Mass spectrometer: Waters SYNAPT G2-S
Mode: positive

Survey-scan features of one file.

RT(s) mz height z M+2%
570 253.154 4.7e2 - -
570 292.130 4.2e2 - -
572 576.756 5.6e2 2 -
572 689.206 5.2e2 - -
573 147.113 8.0e2 - -
573 313.138 7.5e2 - -
573 128.070 6.3e2 - -
573 256.116 6.0e2 - -
573 197.139 5.3e2 - -
573 130.050 3.9e2 - -
574 328.956 1.3e3 - -
574 136.931 5.2e2 - -
574 410.954 5.0e2 - -
575 520.983 8.4e2 - -
575 419.112 8.0e2 - -
575 460.962 5.3e2 - -
576 505.005 9.3e2 1 -
576 318.997 4.1e2 - -
577 542.953 1.0e3 - -
577 734.978 1.0e3 - -
577 460.955 8.1e2 - -
577 230.992 4.8e2 - -
577 176.122 4.0e2 - -
578 615.033 2.1e3 1 -
578 433.992 9.1e2 - -
578 291.003 7.7e2 - -
578 168.981 5.9e2 - -
578 432.925 3.8e2 - -
579 719.001 1.9e3 1 35
579 291.129 1.6e3 - -
579 273.045 1.3e3 - -
579 240.041 9.5e2 - -
579 450.977 8.6e2 - -
579 466.956 7.8e2 - -
579 238.019 6.8e2 - -
579 688.989 5.4e2 2 -
579 624.951 4.0e2 - -
580 186.991 2.1e3 - -
580 747.999 1.7e3 2 -
580 314.975 1.6e3 - -
580 330.989 1.1e3 - -
580 142.041 8.0e2 - -
580 233.976 7.9e2 - -
580 361.007 5.8e2 - -
580 448.973 5.6e2 - -
580 756.949 5.5e2 - -
580 167.019 5.4e2 - -
580 177.998 5.3e2 - -
580 843.509 5.2e2 2 -
580 574.000 4.4e2 - -
580 311.102 3.8e2 - -
581 195.050 1.9e3 - -
581 427.002 1.6e3 2 -
581 124.991 1.5e3 - -
581 412.984 1.1e3 1 -
581 680.996 9.2e2 2 -
581 551.973 8.8e2 2 -
581 647.989 8.8e2 2 -
581 340.974 8.7e2 - -
581 314.970 8.6e2 - -
581 489.017 8.4e2 - -
581 478.487 7.2e2 2 -
581 659.470 7.0e2 - -
581 240.987 6.6e2 - -
581 317.017 6.6e2 - -
581 196.051 6.1e2 - -
581 221.029 6.0e2 - -
581 807.971 5.1e2 - -
581 278.004 5.0e2 - -
581 755.985 4.9e2 - -
581 241.019 3.9e2 - -
581 120.954 3.8e2 - -
582 746.996 1.7e3 2 -
582 641.496 1.4e3 2 -
582 742.969 1.4e3 - -
582 527.011 1.3e3 - -
582 737.010 1.3e3 2 -
582 258.027 1.2e3 - -
582 185.042 1.1e3 - -
582 303.019 1.0e3 - -
582 788.992 1.0e3 - -
582 447.973 9.5e2 2 -
582 736.014 9.3e2 - -
582 196.027 9.3e2 - -
582 584.984 9.0e2 - -
582 225.987 8.1e2 - -
582 540.989 7.5e2 2 -
582 197.011 7.4e2 - -
582 347.028 7.2e2 - -
582 334.485 7.1e2 - -
582 129.021 6.9e2 - -
582 599.057 6.8e2 - -
582 170.047 6.6e2 - -
582 555.970 6.0e2 - -
582 529.974 5.9e2 - -
582 552.973 5.9e2 - -
582 754.986 5.4e2 - -
582 761.976 5.1e2 - -
582 341.975 5.0e2 - -
582 134.993 4.7e2 - -
582 445.476 4.7e2 - -
582 284.032 4.5e2 - -
582 209.014 4.3e2 - -
582 386.985 4.2e2 - -
582 111.011 4.2e2 - -
582 235.994 4.1e2 - -
582 699.974 4.1e2 2 -
584 728.021 1.6e3 2 -
584 450.971 1.6e3 - -
584 836.520 1.5e3 1 -
584 650.982 1.5e3 2 -
584 213.036 1.5e3 - -
584 625.024 1.5e3 - -
584 153.003 1.4e3 - -
584 749.992 1.4e3 2 -
584 758.980 1.4e3 2 -
584 846.005 1.3e3 2 -
584 547.980 1.2e3 - -
584 692.983 1.1e3 - -
584 662.967 9.7e2 1 58
584 152.037 9.6e2 - -
584 835.519 9.2e2 - -
584 265.019 9.1e2 - -
584 799.979 8.2e2 2 -
584 211.045 7.9e2 - -
584 691.981 7.7e2 2 -
584 477.985 7.4e2 - -
584 226.488 6.8e2 - -
584 328.021 6.4e2 - -
584 241.037 6.0e2 - -
584 141.051 5.6e2 - -
584 197.007 5.3e2 - -
584 152.020 5.3e2 - -
584 762.978 4.9e2 - -
584 554.970 4.7e2 - -
584 468.947 4.4e2 - -
584 808.969 4.3e2 - -
584 621.525 4.1e2 - -
585 169.046 2.1e3 - -
585 546.980 9.7e2 - -
585 441.483 9.0e2 2 -
585 655.977 8.8e2 1 -
585 703.025 8.3e2 - -
585 313.973 7.6e2 - -
585 787.992 7.0e2 2 -
585 757.982 6.6e2 2 -
585 357.025 6.5e2 - -
585 140.988 6.3e2 - -
585 798.979 5.5e2 2 -
585 197.029 5.5e2 - -
585 184.045 5.4e2 - -
585 843.007 4.9e2 - -
586 125.026 2.0e3 - -
586 283.029 1.8e3 - -
586 419.014 1.7e3 2 -
586 332.985 1.7e3 2 -
586 418.514 1.7e3 - -
586 412.987 1.6e3 - -
586 196.993 1.5e3 - -
586 257.031 1.4e3 - -
586 741.967 1.4e3 - -
586 451.969 1.3e3 - -
586 654.979 1.2e3 2 -
586 653.980 1.1e3 - -
586 547.482 1.1e3 - -
586 538.496 1.1e3 - -
586 585.485 9.7e2 2 -
586 736.511 9.6e2 - -
586 759.479 8.5e2 - -
586 724.985 7.7e2 1 -
586 452.967 7.6e2 - -
586 789.491 6.6e2 2 -
586 341.003 6.4e2 - -
586 352.998 6.3e2 - -
586 800.978 6.2e2 - -
586 596.969 6.1e2 2 -
586 102.010 5.6e2 - -
586 149.025 5.4e2 - -
586 596.471 4.6e2 - -
586 297.009 4.4e2 - -
586 681.056 4.2e2 - -
586 341.476 3.8e2 - -
587 148.024 1.8e3 - -
587 327.019 1.7e3 - -
587 125.008 1.4e3 - -
587 439.983 1.4e3 - -
587 151.041 1.2e3 - -
587 548.481 8.8e2 2 -
587 743.970 7.0e2 - -
587 193.015 5.9e2 - -
587 211.024 5.5e2 - -
587 106.998 5.3e2 - -
587 488.971 4.9e2 2 -
587 489.969 4.4e2 - -
587 334.985 4.4e2 - -
587 760.980 4.3e2 - -
587 151.024 4.1e2 - -
588 192.014 2.1e3 - -
588 313.979 1.4e3 - -
588 274.041 1.1e3 - -
588 548.944 8.4e2 - -
588 212.040 7.9e2 - -
588 346.032 7.8e2 - -
588 392.021 7.3e2 - -
588 168.051 7.0e2 - -
588 182.998 6.4e2 - -
588 366.999 5.7e2 - -
588 295.014 5.1e2 - -
588 214.037 4.8e2 - -
588 347.092 4.8e2 - -
588 211.009 4.7e2 - -
588 662.472 4.3e2 - -
588 334.988 4.2e2 - -
588 491.030 4.2e2 - -
588 189.024 4.2e2 - -
588 142.053 3.9e2 - -
589 176.019 2.1e3 1 -
589 195.030 1.9e3 - -
589 257.014 1.5e3 1 21
589 411.990 1.5e3 - -
589 291.129 1.5e3 - -
589 440.983 1.5e3 - -
589 167.036 1.4e3 - -
589 210.024 1.3e3 - -
589 215.003 1.2e3 - -
589 431.498 1.1e3 - -
589 143.019 1.1e3 - -
589 196.013 1.0e3 - -
589 741.509 9.5e2 - -
589 693.483 8.4e2 2 -
589 122.045 6.1e2 - -
589 167.055 4.9e2 - -
589 176.122 4.8e2 - -
589 704.028 4.7e2 - -
589 550.945 4.4e2 - -
589 549.482 4.1e2 - -
589 174.004 4.0e2 - -
589 239.004 3.8e2 - -
590 339.004 1.9e3 1 -
590 170.036 1.5e3 - -
590 389.114 1.5e3 - -
590 440.483 1.2e3 - -
590 466.949 1.1e3 1 -
590 359.013 9.6e2 1 -
590 654.479 8.7e2 - -
590 720.998 8.5e2 - -
590 143.038 6.6e2 - -
590 277.003 6.3e2 - -
590 103.006 5.5e2 - -
590 128.025 5.4e2 - -
590 378.983 5.2e2 - -
590 110.015 5.0e2 - -
590 538.994 4.8e2 - -
590 800.483 4.8e2 - -
590 101.020 4.6e2 - -
590 236.991 3.9e2 - -
591 140.056 1.4e3 - -
591 333.985 1.2e3 - -
591 168.033 1.1e3 - -
591 145.028 5.7e2 - -
591 586.986 5.2e2 - -
591 226.987 4.8e2 - -
591 703.969 4.1e2 - -
591 167.030 3.8e2 - -
592 528.973 2.1e3 - -
592 142.035 1.8e3 - -
592 234.993 1.0e3 - -
592 114.066 9.8e2 - -
592 158.092 7.8e2 - -
592 227.008 7.1e2 - -
592 208.969 6.0e2 - -
592 439.004 4.8e2 - -
592 127.007 4.0e2 - -
593 225.009 1.9e3 - -
593 126.022 1.8e3 - -
593 171.032 1.1e3 - -
593 358.016 1.1e3 - -
593 299.993 7.8e2 - -
593 333.488 6.9e2 - -
593 226.010 5.9e2 - -
593 596.973 5.5e2 - -
593 466.944 3.9e2 - -
594 290.145 1.7e3 - -
594 260.171 1.0e3 - -
594 196.010 6.3e2 - -
594 394.970 4.8e2 - -
594 649.217 4.3e2 - -
595 184.073 1.7e3 - -
595 334.950 1.1e3 1 32
595 452.971 6.7e2 - -
595 490.022 5.2e2 - -
595 446.980 5.1e2 - -
595 120.954 4.8e2 - -
595 254.982 3.9e2 - -
595 106.014 3.8e2 - -
596 250.979 8.9e2 - -
596 116.071 8.2e2 - -
596 195.033 6.9e2 - -
596 450.982 6.2e2 - -
596 294.969 4.9e2 - -
596 249.071 4.0e2 - -
596 838.949 3.8e2 - -
597 144.032 7.0e2 - -
599 161.980 1.3e3 - -
599 445.983 4.1e2 - -
599 451.983 3.8e2 - -
600 559.096 1.1e3 2 -
600 180.975 8.9e2 1 -
600 206.990 6.4e2 - -
600 762.107 4.1e2 2 -
601 785.207 1.0e3 1 -
601 667.590 7.2e2 - -
601 737.159 6.8e2 - -
601 666.096 6.5e2 2 -
601 655.110 6.0e2 2 -
601 609.085 4.0e2 - -
602 666.244 1.1e3 1 -
602 789.169 7.5e2 - -
602 371.073 4.3e2 - -
602 545.125 4.0e2 - -
603 262.139 1.0e3 - -
603 138.964 4.3e2 - -
604 333.132 5.0e2 - -
605 241.103 9.4e2 - -
605 691.199 7.6e2 - -
605 403.156 3.8e2 - -
607 144.138 6.6e2 - -
607 684.200 4.1e2 - -
608 407.102 1.3e3 1 19
608 467.123 1.3e3 1 22
608 289.090 8.7e2 - -
608 527.147 7.4e2 - -
608 597.185 6.4e2 2 -
608 126.091 4.2e2 - -
608 835.196 3.9e2 2 -
608 834.195 3.9e2 - -
609 252.134 1.4e3 - -
609 127.039 9.6e2 - -
609 430.196 8.6e2 2 -
609 347.083 7.5e2 - -
609 686.199 7.2e2 - -
609 785.710 7.1e2 1 -
609 307.102 6.3e2 - -
609 667.229 5.4e2 - -
609 389.128 3.9e2 - -
610 457.202 6.3e2 - -
610 212.128 4.4e2 - -
610 193.133 4.4e2 - -
610 238.107 3.8e2 - -
611 147.113 2.1e3 1 -
611 209.127 5.9e2 - -
611 617.238 4.6e2 - -
611 194.117 4.1e2 - -
611 457.197 3.8e2 - -
612 180.102 7.9e2 - -
612 256.117 7.4e2 - -
612 332.136 6.0e2 - -
612 229.104 5.0e2 - -
612 208.096 5.0e2 - -
612 179.118 4.0e2 - -
612 176.107 4.0e2 - -
613 331.147 1.8e3 1 -
613 361.108 1.5e3 1 -
613 110.060 1.1e3 - -
613 429.110 1.0e3 - -
613 237.123 6.0e2 - -
613 164.107 5.5e2 - -
613 545.133 4.1e2 - -
613 639.290 3.9e2 1 -
615 260.196 8.8e2 1 -
616 347.120 1.2e3 1 -
617 317.151 4.8e2 - -
617 423.192 4.5e2 - -
618 247.184 7.0e2 - -
618 138.055 4.8e2 - -
618 499.223 4.0e2 - -
619 246.133 7.3e2 - -
622 114.128 1.2e3 - -
622 159.112 9.9e2 - -
622 245.185 6.9e2 - -
623 152.628 1.3e3 - -
623 129.124 4.9e2 - -
624 386.204 4.9e2 - -
625 199.144 9.9e2 - -
625 144.102 6.5e2 - -
626 580.214 3.8e2 1 -
627 357.183 3.9e2 - -
628 171.149 1.5e3 - -
628 199.180 7.2e2 - -
629 144.618 5.1e2 - -
631 759.222 3.7e2 - -
632 179.129 8.8e2 - -
632 229.154 6.2e2 - -
633 176.147 4.8e2 - -
633 255.131 4.4e2 - -
636 210.112 5.0e2 - -
636 375.223 4.9e2 - -
641 605.277 8.1e2 2 -
642 484.273 3.8e2 - -
644 242.642 4.7e2 - -
